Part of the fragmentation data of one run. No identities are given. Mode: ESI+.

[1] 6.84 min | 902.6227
902.625 999
900.648 174
900.139 145
899.641 44
899.138 60
891.639 46
853.589 52
819.037 42
792.210 48
737.512 44
613.726 48
563.381 54
476.331 42
389.248 52
360.747 45
360.232 46
302.065 45
281.243 60
273.202 41
244.162 53
163.151 50
147.104 44

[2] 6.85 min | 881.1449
483.356 153
378.777 139
349.258 236
320.240 175
292.219 169
291.219 417
262.194 470
233.174 732
224.168 184
217.180 144
204.153 330
195.146 175
175.129 999
166.124 324
159.135 159
157.116 268
137.105 179
117.085 675
115.070 204
101.092 187
99.075 356
87.039 264

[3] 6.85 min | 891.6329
888.607 697
888.097 974
887.601 999
795.537 314
737.507 392
621.424 290
563.374 336
505.328 284
445.272 265
331.730 392
302.203 466
295.263 500
273.181 660
264.176 259
244.161 278
233.170 271
215.143 611
214.131 259
186.123 647
175.131 490
157.118 342
117.086 410

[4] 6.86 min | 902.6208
902.623 999
900.700 33
900.633 60
899.656 56
899.158 62
795.530 35
738.520 28
737.498 69
679.451 46
619.404 28
499.420 28
472.270 39
448.315 37
447.289 35
418.096 34
389.245 35
331.225 30
291.233 36
215.147 45
186.120 28
175.132 77
115.072 54

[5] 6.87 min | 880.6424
407.301 199
378.281 149
367.269 121
349.257 134
320.237 133
292.220 120
291.217 288
262.195 472
233.173 836
204.152 205
176.133 147
175.130 999
173.113 127
166.123 190
159.135 140
157.119 247
137.102 430
117.085 452
115.071 257
108.081 123
101.090 359
99.074 136

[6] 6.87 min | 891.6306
888.607 423
888.103 815
887.593 999
853.578 337
737.497 432
679.458 607
621.427 542
505.335 527
447.297 460
389.266 319
360.248 598
331.225 509
302.203 852
295.261 316
273.184 420
244.165 647
215.141 610
186.123 463
175.127 441
157.119 380
117.087 515
115.068 325

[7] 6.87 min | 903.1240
903.126 999
901.613 206
901.155 68
900.644 101
900.270 17
900.143 83
899.636 31
853.588 21
795.540 21
737.507 40
679.459 46
621.408 21
563.372 36
300.222 32
237.072 18
233.178 36
177.116 19
175.134 21
157.117 24
118.090 17
117.087 49
81.022 20

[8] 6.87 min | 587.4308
558.021 121
425.314 102
337.114 156
309.228 140
234.177 151
233.175 563
224.163 97
204.150 218
195.148 108
176.134 154
175.131 999
174.126 121
166.122 205
159.141 118
157.122 207
137.101 638
135.093 172
117.085 721
115.069 272
108.080 767
101.089 118
99.073 213

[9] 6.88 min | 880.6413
657.474 163
541.393 136
407.299 172
367.272 145
349.256 402
291.215 614
262.194 440
233.173 999
224.165 165
215.159 202
204.152 419
195.146 256
176.134 150
175.131 901
166.129 289
157.118 506
137.104 359
117.086 877
115.070 306
108.080 299
101.092 340
99.076 207

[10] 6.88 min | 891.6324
888.100 999
887.607 468
795.545 360
737.500 342
679.466 529
621.418 346
563.383 366
505.331 382
447.308 328
389.263 292
302.708 390
302.207 376
273.185 491
244.166 507
233.172 430
215.143 307
186.123 551
175.130 386
157.116 354
117.086 872
115.072 406
101.089 310

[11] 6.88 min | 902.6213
902.622 999
900.641 82
900.146 91
899.639 28
899.513 23
899.301 19
894.243 18
892.135 20
891.617 19
854.583 21
797.567 16
796.550 15
795.528 20
737.499 19
679.456 23
563.372 29
505.363 20
244.162 16
215.144 34
186.118 19
175.130 22
117.088 27

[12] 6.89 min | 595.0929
592.502 191
505.331 174
343.161 151
331.207 178
307.259 201
264.178 191
233.173 533
215.150 332
206.139 205
196.138 268
195.805 238
195.148 205
175.129 865
166.124 583
157.120 278
157.097 168
137.104 483
117.087 999
115.070 533
108.081 808
101.092 255
81.025 178

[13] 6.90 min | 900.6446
900.646 999
898.667 402
853.534 230
795.551 358
737.521 239
679.461 186
622.427 252
621.416 389
563.380 270
505.330 217
503.312 181
447.297 301
389.257 230
291.222 265
273.192 270
233.176 610
215.140 402
206.136 296
186.122 199
175.132 261
117.086 208
99.072 221

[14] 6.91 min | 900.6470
900.641 999
898.676 196
898.171 244
897.695 148
853.572 192
807.552 185
796.549 218
795.546 229
679.463 425
563.378 170
505.358 144
390.252 192
349.263 148
235.158 211
233.171 196
215.143 192
186.118 400
177.117 155
175.129 144
157.097 322
117.088 440
99.073 459

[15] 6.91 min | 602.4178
599.417 128
447.303 150
400.258 240
389.253 160
386.228 138
365.136 218
331.230 131
273.187 202
247.828 323
227.201 999
215.135 141
214.980 125
194.769 128
193.771 157
186.124 279
175.131 336
157.118 183
133.082 150
117.092 211
115.070 173
99.076 183
81.026 221

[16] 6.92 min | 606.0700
604.488 92
603.498 82
603.453 249
497.834 92
439.283 88
438.783 105
380.743 80
365.141 249
319.690 90
290.157 94
261.129 195
252.145 120
233.111 95
232.116 150
228.199 219
227.198 999
227.137 75
200.986 88
194.104 84
155.070 109
117.088 152
115.069 79

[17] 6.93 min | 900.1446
900.145 999
898.158 218
897.693 246
854.585 218
853.594 295
737.502 366
680.468 207
679.460 207
621.418 366
563.375 535
505.324 295
389.254 289
360.255 328
281.176 197
273.181 273
262.193 235
206.137 218
186.121 470
175.135 218
175.113 240
157.127 213
115.077 251

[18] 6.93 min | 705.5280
366.137 270
365.136 999
328.178 46
309.278 46
283.262 82
262.142 45
234.179 101
233.171 226
231.194 58
204.152 119
195.149 88
176.133 44
175.129 217
174.141 49
173.149 85
173.116 44
166.124 67
137.103 80
117.085 344
115.107 184
115.069 71
101.098 47

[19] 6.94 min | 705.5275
467.312 49
366.143 184
365.135 999
350.246 52
309.286 50
291.213 91
283.262 66
233.172 204
195.142 51
175.130 392
175.088 49
173.151 258
166.122 82
157.117 82
137.102 79
117.086 571
115.107 152
115.070 106
108.080 174
101.089 63
99.074 93
89.051 47

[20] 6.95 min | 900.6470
900.651 999
898.170 153
854.591 150
795.543 299
738.511 173
680.452 187
679.494 150
679.453 309
621.417 153
563.377 241
505.319 248
389.248 194
353.244 153
274.182 136
262.192 143
233.186 143
186.120 201
175.131 228
159.137 156
157.118 224
157.106 183
117.088 143

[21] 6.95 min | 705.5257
407.300 66
366.138 133
365.135 999
349.259 89
291.222 125
283.267 82
234.177 55
233.173 265
231.190 98
227.204 90
196.135 57
193.772 70
175.130 276
173.152 283
137.102 184
117.085 413
115.106 172
115.089 74
115.069 56
108.081 133
101.091 106
87.038 116

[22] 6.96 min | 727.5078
727.507 999
725.845 159
725.613 147
725.559 192
725.495 173
725.035 189
724.557 178
665.457 89
664.448 103
619.417 97
608.395 122
496.264 164
412.354 128
411.359 92
407.301 136
309.277 178
243.179 100
233.170 111
231.195 136
195.158 100
185.136 142
117.086 248

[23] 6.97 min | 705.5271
366.138 171
365.135 999
349.257 77
291.214 70
233.171 239
231.195 132
224.167 86
213.119 55
176.133 78
175.130 433
174.156 168
173.150 420
166.126 70
137.103 235
133.083 63
117.087 909
115.107 286
115.071 144
108.081 87
101.090 144
99.076 111
87.039 63

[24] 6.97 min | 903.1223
903.125 999
901.148 66
900.646 116
900.150 105
853.593 13
795.542 30
738.521 14
679.474 30
621.416 25
563.380 27
447.300 19
390.244 15
360.256 12
291.215 27
273.184 18
244.163 17
233.178 13
215.144 19
175.133 32
117.086 32
101.090 20
101.074 13

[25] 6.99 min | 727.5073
727.507 999
725.606 102
725.530 154
725.158 42
725.028 172
724.820 90
724.574 50
707.685 40
621.404 44
608.392 70
554.297 40
496.259 40
337.077 46
309.278 125
231.197 48
214.158 46
207.111 46
175.131 71
153.093 39
117.086 49
108.081 66
99.074 40

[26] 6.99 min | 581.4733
581.471 999
579.504 62
578.678 59
564.526 41
412.379 52
411.364 52
410.335 41
353.079 41
299.255 48
282.246 52
281.250 67
265.136 53
264.268 54
263.232 58
223.087 35
204.181 35
195.132 36
159.020 43
153.137 37
97.096 46
95.084 35
81.064 35

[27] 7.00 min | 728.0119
728.013 999
726.502 235
726.024 82
725.826 132
725.653 84
725.594 174
725.537 246
725.489 200
725.152 74
725.032 97
724.818 126
724.753 74
699.037 58
688.056 63
679.440 63
563.375 61
555.397 111
431.111 58
309.275 126
214.152 93
204.146 56
166.119 65

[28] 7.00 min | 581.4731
581.476 999
579.656 54
579.361 60
579.168 38
578.662 117
575.717 35
558.020 70
480.382 41
427.192 35
423.774 38
413.370 39
412.368 68
411.367 158
411.323 48
323.242 37
323.093 41
307.276 41
295.047 34
239.218 38
223.194 39
175.144 35
157.004 35

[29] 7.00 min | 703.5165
483.366 61
425.310 75
412.366 68
366.141 112
365.137 999
349.254 71
291.216 209
290.147 71
233.173 372
232.180 71
231.200 78
175.131 335
174.154 134
173.151 170
157.121 95
118.091 61
117.088 633
115.109 266
115.071 129
108.080 150
99.074 140
87.040 89

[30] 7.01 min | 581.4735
581.476 999
579.654 41
578.649 75
578.429 35
578.397 35
558.009 73
515.483 35
504.299 35
479.575 40
465.221 38
413.375 35
412.367 116
411.361 132
396.362 33
395.369 46
307.227 43
293.149 38
281.286 41
179.181 32
158.983 35
137.093 35
89.050 31

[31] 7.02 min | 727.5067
727.504 999
725.828 379
725.598 187
725.493 411
725.151 77
725.036 77
724.828 87
685.431 104
676.795 81
552.317 77
464.778 71
407.302 69
347.087 81
337.106 102
301.205 73
262.193 96
234.174 108
233.177 106
233.160 79
214.151 140
173.151 145
115.073 126

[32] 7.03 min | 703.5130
366.130 119
365.137 999
349.255 135
309.280 252
291.214 147
289.234 87
234.179 133
233.173 467
195.145 119
176.134 191
175.129 610
174.153 99
173.150 429
167.132 103
166.124 151
159.135 125
137.101 147
117.084 367
115.072 332
108.080 131
101.090 109
87.039 224

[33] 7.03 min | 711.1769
709.573 220
709.521 215
709.010 195
708.593 810
708.502 218
707.586 415
707.483 183
623.421 129
455.335 149
366.141 398
365.137 999
243.170 192
233.173 320
195.799 129
175.131 323
174.128 135
173.151 212
166.122 175
157.121 163
157.095 160
117.085 132
108.079 240

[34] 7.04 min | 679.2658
677.508 15
677.460 14
607.391 12
588.453 13
563.375 16
368.212 13
366.198 16
366.139 318
365.134 999
349.262 13
339.111 24
338.108 67
337.104 473
233.183 20
195.171 14
175.129 34
166.124 30
125.062 16
117.084 20
115.069 19
113.094 12
108.081 13

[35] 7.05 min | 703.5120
589.377 79
367.264 88
366.140 276
365.136 999
309.279 159
309.229 100
291.213 79
233.172 449
223.063 79
215.162 79
204.150 161
195.138 127
175.129 481
173.157 132
137.101 148
118.088 105
117.087 631
115.108 184
115.071 324
108.080 268
101.087 134
99.075 163

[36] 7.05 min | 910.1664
425.304 167
367.268 234
349.259 184
320.234 270
291.217 506
289.203 134
262.199 245
233.173 999
231.156 194
224.168 150
204.152 378
195.143 253
175.131 648
166.125 353
159.134 173
137.100 274
117.087 519
115.068 201
108.080 207
101.090 194
99.075 372
87.037 150

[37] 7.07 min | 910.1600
715.520 163
599.445 169
349.258 207
320.744 146
320.234 124
291.215 688
262.201 221
233.172 999
224.162 99
204.152 155
175.130 742
173.113 110
166.124 110
159.132 121
157.122 351
137.102 169
117.087 535
115.070 506
108.080 204
101.091 195
99.076 279
87.039 125

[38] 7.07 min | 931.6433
931.643 999
929.669 85
929.161 86
928.699 59
928.162 28
911.616 28
793.517 23
738.492 24
679.459 34
621.433 34
563.376 24
447.300 41
274.188 22
267.151 22
233.171 30
233.123 37
215.144 26
203.125 31
195.101 22
175.130 41
133.078 27
87.037 24

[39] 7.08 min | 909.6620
483.345 133
465.340 156
349.766 122
349.261 148
329.246 114
320.242 158
291.217 625
262.194 280
233.169 779
204.151 349
195.146 265
175.130 999
166.125 120
159.134 158
157.119 364
137.101 176
117.086 543
115.070 281
108.080 253
101.090 314
99.072 231
87.038 192

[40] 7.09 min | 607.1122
604.453 116
484.361 100
425.309 193
349.260 201
309.223 127
262.198 148
233.173 510
231.155 119
224.170 159
195.148 272
176.136 135
175.131 579
166.124 283
157.122 378
137.105 455
118.089 100
117.087 999
115.072 204
108.081 970
101.092 198
99.075 251
87.039 206

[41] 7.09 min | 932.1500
932.143 999
930.181 73
929.667 87
929.160 99
928.650 28
826.617 21
783.180 20
679.456 27
677.470 23
622.424 23
621.420 26
563.374 33
511.268 20
505.329 22
447.312 25
389.249 24
291.219 20
233.177 22
186.123 60
175.126 27
157.102 23
99.074 50

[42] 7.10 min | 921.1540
917.119 410
795.538 291
737.508 414
679.464 380
621.423 345
563.376 337
505.343 303
447.292 369
389.261 305
360.247 464
331.225 333
302.708 301
302.208 731
291.215 313
273.186 720
244.163 999
233.171 486
215.145 412
186.120 825
175.130 565
117.084 331
101.091 339

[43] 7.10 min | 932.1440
932.143 999
930.633 100
930.170 86
929.667 125
929.173 98
928.655 32
853.590 27
795.539 29
737.507 50
679.460 44
621.439 23
619.403 31
592.368 27
564.373 25
561.366 21
447.304 19
248.158 22
244.161 28
186.126 18
175.132 27
117.086 28
115.070 21

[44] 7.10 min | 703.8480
701.486 75
525.353 86
483.343 63
366.136 138
365.136 999
349.252 70
309.277 87
309.223 102
291.216 81
235.180 61
233.172 237
217.178 73
195.144 63
177.147 64
175.128 382
173.116 69
157.118 113
137.105 231
117.086 595
115.070 151
108.079 110
87.037 124

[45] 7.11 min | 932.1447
932.147 999
930.635 76
930.170 84
929.666 140
929.163 166
928.679 20
924.761 13
737.518 17
679.460 25
621.412 17
563.378 13
563.339 14
505.330 22
447.296 21
389.254 16
380.265 13
302.208 13
273.191 16
233.173 13
215.144 26
207.131 15
175.133 26

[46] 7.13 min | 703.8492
483.357 100
425.309 160
366.145 162
365.134 999
349.260 160
291.214 182
233.174 473
231.154 95
204.153 93
195.146 118
175.130 953
166.125 269
159.135 169
157.118 257
137.103 239
117.086 904
115.071 434
115.053 90
108.080 504
101.090 159
99.075 231
87.040 182

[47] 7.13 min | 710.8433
708.578 105
708.497 69
707.579 135
679.455 83
621.413 76
563.367 94
505.328 218
398.785 70
366.137 418
365.135 999
244.170 105
233.168 92
215.153 64
195.154 114
176.791 105
175.131 231
166.126 177
157.121 64
157.101 64
117.086 450
108.081 195
101.088 66

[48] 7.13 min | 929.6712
929.667 999
921.149 149
854.594 166
796.550 259
795.554 197
794.987 159
737.495 422
679.472 239
621.413 339
563.378 405
505.335 162
447.291 387
389.254 297
349.261 156
233.171 187
215.143 266
186.122 176
175.134 235
174.078 166
157.116 159
117.088 228
115.071 200

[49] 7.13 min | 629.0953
629.099 999
627.428 147
626.512 112
563.376 187
505.339 150
474.285 114
386.725 130
328.185 102
319.174 256
291.228 100
290.158 169
267.175 157
262.707 100
261.133 114
233.171 280
233.121 150
215.156 159
175.127 230
175.089 133
117.084 159
115.070 249
108.084 154

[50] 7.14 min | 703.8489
600.440 102
407.301 121
366.145 135
365.135 931
349.258 165
291.215 235
262.194 108
233.173 714
204.149 140
195.143 128
176.131 110
175.128 620
166.125 198
159.135 97
157.117 163
137.099 173
117.086 999
115.070 348
108.080 496
101.091 223
99.075 120
87.037 209

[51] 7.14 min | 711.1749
709.586 151
708.577 189
707.576 301
564.374 166
563.376 151
505.327 164
390.254 156
367.271 156
366.139 427
365.137 999
317.891 230
302.206 217
291.217 202
233.170 348
215.147 475
195.145 404
186.119 204
175.130 480
166.126 197
117.087 567
108.080 253
99.074 506

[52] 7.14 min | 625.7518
624.031 115
623.523 16
623.032 702
622.029 999
559.018 11
558.014 32
541.007 20
540.005 67
477.987 31
475.991 22
455.986 22
415.971 13
393.968 22
349.965 11
331.952 12
289.942 19
287.945 10
269.936 10
254.925 13
247.933 14
245.932 12
212.912 11

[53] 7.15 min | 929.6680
929.669 999
927.674 144
921.148 248
912.612 170
853.587 202
849.747 144
795.540 281
739.526 150
738.505 166
737.499 144
679.458 486
640.459 147
621.425 176
563.378 369
447.289 245
389.261 294
331.229 215
244.160 137
186.119 304
175.128 163
117.086 238
99.072 137

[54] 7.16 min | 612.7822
563.373 459
506.337 198
447.283 375
398.286 171
389.250 392
349.763 164
291.222 215
283.261 178
215.147 627
204.150 241
195.802 473
195.147 184
186.121 184
175.131 483
166.126 426
159.135 191
157.121 396
137.103 389
117.086 962
115.071 211
108.079 999
87.038 352

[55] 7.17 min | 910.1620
657.480 136
541.394 152
483.351 131
425.311 196
407.300 119
349.259 283
320.239 287
291.216 583
262.193 327
233.173 999
215.161 142
204.153 307
175.130 811
166.123 169
159.133 159
157.119 346
137.102 305
117.086 629
115.071 297
108.080 360
101.090 427
99.073 188

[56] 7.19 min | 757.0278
757.029 999
754.570 177
754.042 98
753.587 130
650.971 68
605.449 83
547.470 79
525.866 70
445.231 136
437.280 70
411.369 81
403.344 70
366.134 72
337.104 70
307.258 96
243.173 149
231.187 96
214.155 81
195.143 107
175.133 81
166.126 102
108.081 75

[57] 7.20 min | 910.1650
715.521 176
657.488 193
541.398 171
349.259 308
320.237 278
291.217 439
262.196 575
233.172 800
224.166 224
204.153 384
195.152 213
176.135 222
175.131 999
166.123 349
159.135 311
157.122 197
137.102 480
117.086 671
115.070 268
101.090 256
99.075 318
87.040 217

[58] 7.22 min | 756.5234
756.528 999
754.814 64
754.546 151
754.055 106
752.613 62
650.277 75
545.907 62
449.293 55
447.296 60
445.221 74
342.239 62
337.238 53
248.156 53
230.120 60
197.154 70
175.152 66
175.129 205
163.071 53
117.087 92
117.074 64
101.086 60
99.075 79

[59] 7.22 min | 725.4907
725.498 999
723.834 420
679.458 317
663.450 971
496.846 224
495.265 280
444.255 271
407.299 308
331.211 285
267.176 317
233.172 476
213.777 275
203.088 308
193.770 327
186.121 504
175.130 565
166.121 247
157.113 247
117.085 317
115.068 415
101.091 616
99.075 500

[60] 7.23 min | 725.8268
725.834 999
673.575 110
664.462 159
663.467 265
607.397 108
525.350 164
505.342 108
496.327 122
409.763 211
291.221 117
278.170 110
261.132 148
244.167 106
233.172 218
175.128 145
157.121 155
149.055 115
137.102 134
117.086 502
115.068 225
101.088 136
99.075 166

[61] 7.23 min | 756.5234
756.530 999
754.578 198
754.550 147
754.051 253
750.339 171
748.523 96
737.141 150
496.838 103
473.769 110
445.240 287
409.368 127
348.253 92
289.240 96
266.157 103
243.172 157
233.176 243
233.024 92
200.110 110
193.178 92
173.158 140
166.124 92
157.125 99

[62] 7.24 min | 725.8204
725.829 999
724.164 154
723.566 124
723.477 124
679.453 119
663.451 336
621.428 168
608.382 128
495.269 163
447.290 119
407.298 126
309.277 124
290.154 114
233.177 124
213.117 117
175.131 343
173.116 121
166.127 126
117.086 380
115.070 180
108.081 128
87.039 131

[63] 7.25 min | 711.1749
709.554 164
679.467 194
563.386 252
389.250 239
367.142 202
366.142 576
365.136 999
309.221 204
273.187 297
254.173 254
244.159 277
233.172 568
215.147 239
195.144 458
186.121 381
175.131 884
166.125 264
157.115 219
137.105 419
117.087 638
115.067 152
108.080 690

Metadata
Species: Homo sapiens
Instrument: maXis
This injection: material: skin; clinical group: healthy
Project: DrugMetabolism
Repository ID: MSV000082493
